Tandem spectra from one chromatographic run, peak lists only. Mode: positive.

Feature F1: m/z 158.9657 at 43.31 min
1. (102.0926, 25)
2. (113.0984, 31)
3. (114.0946, 37)
4. (123.0822, 35)
5. (125.0977, 79)
6. (125.9560, 27)
7. (127.0390, 33)
8. (127.0771, 46)
9. (127.9518, 25)
10. (131.0871, 33)
11. (141.0939, 59)
12. (141.1294, 37)
13. (142.0915, 29)
14. (143.0752, 41)
15. (143.1093, 100)
16. (143.9651, 34)
17. (145.9624, 45)
18. (158.9663, 31)

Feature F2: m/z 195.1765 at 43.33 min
1. (105.9366, 22)
2. (119.9525, 4)
3. (121.1034, 10)
4. (123.9474, 21)
5. (131.9532, 5)
6. (136.9555, 9)
7. (149.0148, 7)
8. (149.9647, 19)
9. (154.9668, 4)
10. (163.0425, 5)
11. (163.0777, 5)
12. (167.0260, 14)
13. (167.9751, 100)
14. (177.1671, 26)
15. (181.9907, 23)

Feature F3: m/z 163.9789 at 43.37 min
1. (101.0104, 40)
2. (105.0353, 34)
3. (115.0410, 20)
4. (115.0548, 18)
5. (119.0211, 83)
6. (120.1036, 23)
7. (121.0672, 21)
8. (122.0983, 51)
9. (129.0564, 34)
10. (133.0317, 20)
11. (137.0323, 100)
12. (145.0677, 24)
13. (147.0467, 26)
14. (147.0778, 26)
15. (149.0322, 31)
16. (150.9712, 28)
17. (151.0466, 26)
18. (153.9700, 20)

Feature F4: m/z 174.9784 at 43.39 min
1. (98.9621, 25)
2. (111.0461, 57)
3. (114.0934, 20)
4. (115.0778, 79)
5. (116.0727, 81)
6. (129.0569, 14)
7. (130.0997, 45)
8. (131.0881, 12)
9. (139.1136, 23)
10. (142.9509, 13)
11. (143.0736, 26)
12. (143.1093, 17)
13. (143.9668, 16)
14. (144.0678, 24)
15. (146.9465, 49)
16. (158.0958, 29)
17. (160.9626, 100)
18. (164.9584, 41)

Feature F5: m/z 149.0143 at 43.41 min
1. (103.0561, 20)
2. (105.0355, 47)
3. (105.0707, 11)
4. (107.0750, 12)
5. (113.0633, 11)
6. (115.0410, 15)
7. (116.0720, 40)
8. (116.9878, 17)
9. (117.0736, 10)
10. (120.9846, 11)
11. (121.0312, 12)
12. (121.1037, 15)
13. (130.0521, 13)
14. (130.0876, 11)
15. (131.0515, 100)
16. (131.0867, 20)
17. (132.1032, 66)
18. (134.9991, 17)

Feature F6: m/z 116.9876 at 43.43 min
1. (99.0456, 7)
2. (100.0776, 41)
3. (100.1143, 100)
4. (115.0547, 19)

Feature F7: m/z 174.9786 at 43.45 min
1. (98.9615, 26)
2. (111.0459, 71)
3. (114.0943, 36)
4. (115.0772, 97)
5. (116.0725, 88)
6. (130.0998, 53)
7. (139.1139, 39)
8. (141.0930, 19)
9. (143.0732, 32)
10. (143.1086, 28)
11. (143.9657, 20)
12. (144.0676, 23)
13. (146.9464, 47)
14. (157.1225, 20)
15. (158.0962, 29)
16. (158.1564, 23)
17. (160.9624, 100)
18. (164.9579, 42)

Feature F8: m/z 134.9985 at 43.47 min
1. (105.0719, 6)
2. (107.0509, 4)
3. (109.0125, 14)
4. (109.0671, 4)
5. (114.0933, 14)
6. (115.0780, 5)
7. (116.0729, 15)
8. (119.0208, 4)
9. (121.0418, 100)
10. (121.1001, 5)
11. (133.0681, 6)

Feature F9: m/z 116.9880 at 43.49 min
1. (99.0453, 9)
2. (100.0769, 25)
3. (100.1136, 100)
4. (115.0571, 16)

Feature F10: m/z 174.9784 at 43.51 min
1. (111.0459, 61)
2. (114.0942, 22)
3. (115.0777, 93)
4. (116.0731, 100)
5. (129.0572, 15)
6. (130.0998, 46)
7. (131.0868, 17)
8. (139.1144, 30)
9. (141.0934, 15)
10. (143.0732, 28)
11. (143.1100, 21)
12. (144.0687, 26)
13. (146.9468, 22)
14. (157.1066, 21)
15. (158.0949, 39)
16. (158.1576, 23)
17. (160.9635, 49)
18. (164.9587, 21)

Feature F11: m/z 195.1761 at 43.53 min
1. (105.9369, 23)
2. (107.0873, 6)
3. (119.9527, 5)
4. (121.1034, 17)
5. (123.9477, 21)
6. (131.9535, 5)
7. (136.9558, 9)
8. (137.1350, 6)
9. (149.0148, 10)
10. (149.9645, 20)
11. (154.9667, 4)
12. (163.0421, 5)
13. (163.0780, 5)
14. (167.0258, 19)
15. (167.9753, 100)
16. (177.1672, 51)
17. (178.1711, 4)
18. (181.9909, 23)

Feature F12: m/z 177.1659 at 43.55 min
1. (107.0871, 30)
2. (109.1033, 10)
3. (111.0457, 34)
4. (115.0774, 34)
5. (117.0723, 11)
6. (121.1035, 82)
7. (129.0568, 41)
8. (131.0052, 10)
9. (131.0875, 19)
10. (135.1200, 17)
11. (143.0732, 30)
12. (149.0249, 100)
13. (159.0822, 30)
14. (161.0840, 34)
15. (162.9626, 19)
16. (163.0488, 61)
17. (167.0261, 41)
18. (177.1673, 100)

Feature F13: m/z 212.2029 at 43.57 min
1. (107.0875, 25)
2. (109.1029, 20)
3. (121.1035, 87)
4. (133.0887, 77)
5. (135.1191, 21)
6. (137.1351, 25)
7. (149.0623, 29)
8. (151.0989, 15)
9. (152.9731, 14)
10. (153.0073, 16)
11. (166.9884, 33)
12. (167.0249, 30)
13. (170.9813, 15)
14. (177.1262, 17)
15. (177.1673, 95)
16. (184.9986, 16)
17. (195.0198, 35)
18. (195.1253, 100)

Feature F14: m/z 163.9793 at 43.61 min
1. (105.0351, 65)
2. (111.0460, 38)
3. (115.0427, 49)
4. (115.0771, 39)
5. (117.0723, 52)
6. (119.0217, 76)
7. (119.0878, 32)
8. (121.0680, 37)
9. (122.0985, 100)
10. (129.0569, 88)
11. (133.0325, 36)
12. (135.9585, 31)
13. (137.0326, 94)
14. (145.0677, 53)
15. (147.0462, 68)
16. (147.0684, 67)
17. (150.9714, 34)
18. (153.9698, 44)

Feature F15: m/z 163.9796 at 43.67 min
1. (101.0098, 37)
2. (105.0356, 42)
3. (115.0403, 22)
4. (115.0770, 22)
5. (117.0701, 25)
6. (119.0213, 81)
7. (120.1034, 22)
8. (121.0666, 26)
9. (122.0992, 71)
10. (129.0565, 43)
11. (135.9580, 36)
12. (136.9555, 22)
13. (137.0327, 100)
14. (145.0685, 26)
15. (147.0475, 31)
16. (147.0751, 29)
17. (149.0320, 30)
18. (153.9690, 26)

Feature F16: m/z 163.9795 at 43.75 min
1. (101.0103, 44)
2. (105.0353, 81)
3. (115.0418, 41)
4. (115.0534, 35)
5. (117.0718, 49)
6. (119.0209, 79)
7. (120.1043, 46)
8. (121.0672, 49)
9. (122.0985, 100)
10. (129.0566, 75)
11. (133.0320, 35)
12. (135.9585, 36)
13. (137.0316, 99)
14. (145.0684, 46)
15. (147.0460, 76)
16. (147.0783, 65)
17. (149.0314, 33)
18. (150.9717, 33)

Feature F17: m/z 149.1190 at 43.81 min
1. (103.0564, 26)
2. (105.0356, 49)
3. (105.0712, 12)
4. (107.0756, 10)
5. (115.0400, 17)
6. (115.0784, 11)
7. (116.0727, 33)
8. (116.9884, 8)
9. (117.0727, 12)
10. (121.0665, 8)
11. (121.1033, 18)
12. (131.0517, 100)
13. (131.0870, 16)
14. (132.0605, 13)
15. (132.0799, 13)
16. (132.1040, 62)
17. (133.0654, 12)
18. (134.9985, 14)

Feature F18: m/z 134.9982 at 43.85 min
1. (105.0715, 6)
2. (109.0127, 12)
3. (114.0935, 12)
4. (116.0728, 12)
5. (121.0419, 100)
6. (121.1019, 6)
7. (133.0683, 6)

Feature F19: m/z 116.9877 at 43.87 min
1. (100.0775, 34)
2. (100.1147, 100)
3. (101.0598, 5)
4. (115.0572, 23)

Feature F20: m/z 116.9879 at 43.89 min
1. (99.0492, 7)
2. (100.0803, 22)
3. (100.1138, 100)
4. (115.0577, 13)

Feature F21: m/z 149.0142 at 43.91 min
1. (103.0571, 22)
2. (105.0347, 30)
3. (107.0785, 12)
4. (115.0407, 12)
5. (115.0760, 16)
6. (116.0720, 42)
7. (116.9874, 20)
8. (117.0597, 11)
9. (117.0717, 11)
10. (121.1017, 14)
11. (130.0526, 17)
12. (130.0853, 14)
13. (131.0518, 80)
14. (131.0860, 21)
15. (132.0828, 13)
16. (132.1040, 100)
17. (133.0665, 11)
18. (134.9984, 19)

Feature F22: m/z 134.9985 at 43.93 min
1. (99.0468, 5)
2. (102.0928, 10)
3. (103.0417, 9)
4. (105.0710, 13)
5. (106.0689, 9)
6. (107.0518, 66)
7. (107.0873, 23)
8. (109.0125, 100)
9. (115.0554, 8)
10. (116.0726, 37)
11. (116.9868, 11)
12. (117.0729, 28)
13. (118.0746, 9)
14. (119.0862, 7)
15. (120.0839, 8)
16. (121.0909, 11)
17. (133.0295, 11)
18. (135.0018, 18)

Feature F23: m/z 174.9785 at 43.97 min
1. (111.0461, 37)
2. (114.0935, 28)
3. (115.0775, 46)
4. (116.0731, 45)
5. (126.9426, 26)
6. (129.0570, 20)
7. (130.0997, 28)
8. (139.1145, 23)
9. (144.9501, 66)
10. (146.9471, 36)
11. (148.9460, 21)
12. (149.0251, 42)
13. (158.9657, 100)
14. (160.9631, 55)
15. (162.9612, 72)
16. (163.0483, 35)
17. (164.9580, 26)
18. (167.0264, 22)

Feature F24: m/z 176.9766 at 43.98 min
1. (100.9610, 34)
2. (111.0457, 33)
3. (115.0774, 39)
4. (121.1029, 24)
5. (129.0570, 36)
6. (131.0875, 24)
7. (143.0726, 37)
8. (144.0676, 23)
9. (148.9452, 33)
10. (149.0249, 98)
11. (158.9667, 30)
12. (159.0806, 30)
13. (161.0835, 32)
14. (162.9613, 71)
15. (163.0488, 100)
16. (166.9572, 34)
17. (167.0265, 60)
18. (176.9775, 23)

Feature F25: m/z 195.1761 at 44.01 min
1. (105.9366, 21)
2. (119.9528, 4)
3. (121.1032, 5)
4. (123.9477, 20)
5. (131.9532, 4)
6. (136.9556, 8)
7. (149.9645, 19)
8. (154.9664, 4)
9. (167.0256, 7)
10. (167.9751, 100)
11. (177.1671, 14)
12. (181.9906, 22)

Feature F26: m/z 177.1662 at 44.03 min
1. (107.0870, 14)
2. (111.0459, 39)
3. (115.0774, 52)
4. (117.0727, 15)
5. (121.1031, 34)
6. (129.0575, 43)
7. (131.0873, 21)
8. (143.0729, 45)
9. (144.0689, 17)
10. (145.0719, 10)
11. (149.0255, 100)
12. (159.0834, 30)
13. (161.0849, 46)
14. (162.9611, 13)
15. (163.0478, 43)
16. (164.0522, 10)
17. (167.0283, 20)
18. (177.1670, 35)

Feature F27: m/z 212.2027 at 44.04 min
1. (105.0355, 16)
2. (107.0877, 18)
3. (109.1032, 12)
4. (121.1032, 51)
5. (133.0883, 72)
6. (135.1191, 19)
7. (149.0616, 37)
8. (150.0647, 15)
9. (151.0986, 13)
10. (152.9734, 15)
11. (166.9888, 21)
12. (167.0239, 20)
13. (169.9727, 13)
14. (177.1248, 20)
15. (177.1672, 62)
16. (184.9982, 15)
17. (195.0202, 14)
18. (195.1253, 100)

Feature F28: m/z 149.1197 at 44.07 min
1. (103.0565, 24)
2. (105.0353, 46)
3. (105.0713, 21)
4. (107.0762, 13)
5. (113.0624, 12)
6. (115.0415, 25)
7. (115.0768, 15)
8. (116.0724, 36)
9. (116.9874, 10)
10. (121.0671, 11)
11. (121.1027, 20)
12. (123.0826, 10)
13. (131.0513, 100)
14. (131.0861, 14)
15. (132.0636, 9)
16. (132.1039, 55)
17. (133.0699, 10)
18. (133.0796, 10)

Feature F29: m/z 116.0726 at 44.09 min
1. (97.0660, 1)
2. (97.0860, 1)
3. (98.0750, 1)
4. (99.0466, 1)
5. (99.0773, 1)
6. (114.0923, 1)
7. (116.0726, 100)

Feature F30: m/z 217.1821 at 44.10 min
1. (111.0462, 9)
2. (111.1188, 100)
3. (112.1222, 5)
4. (123.0827, 7)
5. (125.0627, 7)
6. (125.0982, 12)
7. (129.0719, 16)
8. (129.1300, 21)
9. (151.0780, 10)
10. (155.0731, 11)
11. (165.0944, 5)
12. (169.0898, 12)
13. (170.9828, 11)
14. (173.0842, 16)
15. (175.1223, 7)
16. (183.1056, 17)
17. (184.9804, 8)
18. (202.9912, 8)

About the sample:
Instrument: Bruker qTOF
Preparation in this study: 1 micromolar amino acid standard mix analysed on a Bruker HD qTOF.
Run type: standard
Material: amino acid standard mix, 1 micromolar
Title: amino acid standard
